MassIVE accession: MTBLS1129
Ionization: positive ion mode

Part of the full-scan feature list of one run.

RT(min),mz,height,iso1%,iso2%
4.04,571.750,4.4e4,-,-
4.04,562.945,4.4e4,-,-
4.04,598.759,4.4e4,-,-
4.04,586.962,3.5e4,-,-
4.04,571.952,3.3e4,-,-
4.04,712.446,3.1e4,-,-
4.04,579.331,2.8e4,-,-
4.04,719.916,2.7e4,-,-
4.04,692.423,2.7e4,-,-
4.04,968.552,2.6e4,-,-
4.04,730.922,2.1e4,-,-
4.04,966.570,2.0e4,115,-
4.04,574.553,2.0e4,-,-
4.04,579.134,1.7e4,-,-
4.04,703.680,1.5e4,-,-
4.05,585.970,7.5e4,-,-
4.05,979.593,7.1e4,125,-
4.05,583.159,6.0e4,-,-
4.05,722.696,4.5e4,137,-
4.05,607.764,4.1e4,-,-
4.05,588.354,4.0e4,-,-
4.05,599.149,3.8e4,-,-
4.05,714.434,3.8e4,-,-
4.05,743.433,3.6e4,61,-
4.05,598.560,3.4e4,-,-
4.05,743.184,3.3e4,95,-
4.05,583.359,2.9e4,-,-
4.05,730.197,2.7e4,-,-
4.05,703.428,2.6e4,-,-
4.05,588.137,2.5e4,-,-
4.05,735.182,2.5e4,-,-
4.05,981.575,2.2e4,-,-
4.05,588.538,2.1e4,-,-
4.05,730.674,2.1e4,84,-
4.05,714.686,2.0e4,-,-
4.05,587.937,2.0e4,-,-
4.05,982.887,1.8e4,-,-
4.05,723.941,1.7e4,-,-
4.05,740.448,7.1e4,87,-
4.05,591.560,6.6e4,51,-
4.05,591.172,6.4e4,-,-
4.05,583.959,5.3e4,-,-
4.05,604.573,5.0e4,-,-
4.05,595.768,4.9e4,-,-
4.05,733.704,4.7e4,130,-
4.05,580.755,4.6e4,-,-
4.05,575.354,4.2e4,-,-
4.05,596.947,3.5e4,-,-
4.05,589.758,3.5e4,-,-
4.05,754.186,3.0e4,-,-
4.05,741.929,2.0e4,-,-
4.05,734.932,2.0e4,-,-
4.05,987.605,1.8e4,-,-
4.06,592.766,7.2e4,-,-
4.06,591.965,6.7e4,-,-
4.06,613.377,6.1e4,-,-
4.06,592.966,6.0e4,-,-
4.06,994.265,5.7e4,139,-
4.06,580.557,5.3e4,-,-
4.06,589.361,5.3e4,-,-
4.06,607.367,5.2e4,-,-
4.06,605.949,4.8e4,-,-
4.06,616.371,4.6e4,-,-
4.06,589.561,4.4e4,-,-
4.06,744.707,4.3e4,142,-
4.06,597.147,4.1e4,-,-
4.06,584.163,4.1e4,-,-
4.06,736.446,3.6e4,-,-
4.06,752.206,3.4e4,-,-
4.06,600.970,3.2e4,-,-
4.06,741.200,2.7e4,-,-
4.06,597.346,2.6e4,-,-
4.06,498.808,2.5e4,66,-
4.06,609.172,7.7e4,-,-
4.06,751.704,7.5e4,-,-
4.06,600.771,6.6e4,-,-
4.06,598.367,4.8e4,-,-
4.06,514.483,4.1e4,-,-
4.06,506.145,4.1e4,58,-
4.06,755.713,4.0e4,139,-
4.06,606.151,3.6e4,-,-
4.06,754.443,3.4e4,-,-
4.06,605.748,3.3e4,-,-
4.06,607.951,3.3e4,-,-
4.06,514.312,3.2e4,136,-
4.06,512.829,2.9e4,-,-
4.06,512.997,2.7e4,-,-
4.06,765.197,2.7e4,92,-
4.06,593.166,2.3e4,-,-
4.06,498.638,2.1e4,110,-
4.07,762.709,6.9e4,-,-
4.07,598.166,6.9e4,-,-
4.07,755.971,6.5e4,51,-
4.07,513.655,6.3e4,-,-
4.07,601.768,6.1e4,-,-
4.07,616.173,4.7e4,-,-
4.07,503.307,4.3e4,-,-
4.07,511.646,4.2e4,-,-
4.07,614.755,4.2e4,-,-
4.07,633.979,4.0e4,-,-
4.07,510.644,3.8e4,66,-
4.07,766.721,3.7e4,151,-
4.07,745.458,3.7e4,-,-
4.07,601.970,3.4e4,-,-
4.07,614.553,3.2e4,-,-
4.07,618.578,3.1e4,-,-
4.07,626.562,3.0e4,-,-
4.07,503.477,2.9e4,-,-
4.07,606.352,2.8e4,-,-
4.07,765.446,2.7e4,-,-
4.07,605.552,2.7e4,-,-
4.07,510.160,2.0e4,-,-
4.07,772.972,7.7e4,60,-
4.07,610.576,7.6e4,-,-
4.07,520.823,7.4e4,94,-
4.07,766.973,7.3e4,87,-
4.07,622.184,6.4e4,-,-
4.07,518.154,6.3e4,53,-
4.07,520.167,5.6e4,-,-
4.07,513.486,5.4e4,70,-
4.07,615.975,5.2e4,-,-
4.07,624.977,5.1e4,-,-
4.07,517.327,4.5e4,72,-
4.07,517.503,4.1e4,-,-
4.07,520.005,3.7e4,110,-
4.07,521.325,3.3e4,-,-
4.07,505.977,3.2e4,125,-
4.07,776.457,2.9e4,-,-
4.07,614.355,2.8e4,-,-
4.07,515.315,2.6e4,-,-
4.07,496.971,1.9e4,-,-
4.08,527.673,7.0e4,-,-
4.08,606.969,6.6e4,-,-
4.08,626.780,6.3e4,-,-
4.08,773.717,6.1e4,-,-
4.08,521.652,6.0e4,69,-
4.08,528.990,5.8e4,108,-
4.08,524.667,5.7e4,69,-
4.08,630.988,5.7e4,-,-
4.08,517.988,5.4e4,69,-
4.08,521.822,5.2e4,59,-
4.08,777.979,5.2e4,-,-
4.08,778.231,5.2e4,-,-
4.08,607.169,4.9e4,-,-
4.08,527.334,4.4e4,-,-
4.08,623.359,4.4e4,-,-
4.08,524.505,4.1e4,125,-
4.08,784.965,3.9e4,-,-
4.08,518.987,3.5e4,-,-
4.08,787.465,2.6e4,-,-
4.08,627.185,7.7e4,-,-
4.08,536.329,6.8e4,144,-
4.08,635.588,6.8e4,-,-
4.08,624.781,6.3e4,-,-
4.08,615.776,6.2e4,-,-
4.08,784.725,6.0e4,-,-
4.08,639.794,6.0e4,-,-
4.08,525.324,4.8e4,127,-
4.08,529.987,4.6e4,-,-
4.08,789.240,4.2e4,-,-
4.08,525.154,4.2e4,152,-
4.08,530.155,4.1e4,-,-
4.08,642.977,4.0e4,-,-
4.08,526.150,3.9e4,-,-
4.08,537.327,3.6e4,-,-
4.08,523.655,3.5e4,-,-
4.08,758.463,3.3e4,-,-
4.08,632.162,3.1e4,-,-
4.09,628.187,7.7e4,-,-
4.09,644.795,7.6e4,-,-
4.09,534.673,6.8e4,147,-
4.09,539.340,6.8e4,82,-
4.09,543.340,6.7e4,142,-
4.09,532.173,6.5e4,-,-
4.09,536.002,6.4e4,-,-
4.09,624.582,6.3e4,-,-
4.09,633.587,6.1e4,-,-
4.09,520.652,5.5e4,-,-
4.09,633.785,4.7e4,-,-
4.09,627.785,4.1e4,-,-
4.09,642.576,4.1e4,-,-
4.09,640.973,3.9e4,-,-
4.09,531.835,3.5e4,-,-
4.09,652.980,3.3e4,-,-
4.09,637.193,3.1e4,-,-
4.09,651.978,3.1e4,-,-
4.09,560.839,2.9e4,-,-
4.09,657.402,7.8e4,-,-
4.09,636.992,6.9e4,-,-
4.09,653.201,6.4e4,-,-
4.09,788.985,6.4e4,55,-
4.09,648.598,6.0e4,-,-
4.09,539.174,5.8e4,138,-
4.09,633.386,5.5e4,-,-
4.09,805.992,5.4e4,-,-
4.09,533.660,5.3e4,-,-
4.09,527.992,4.8e4,-,-
4.09,537.159,4.7e4,-,-
4.09,649.978,4.7e4,-,-
4.09,526.326,4.3e4,96,-
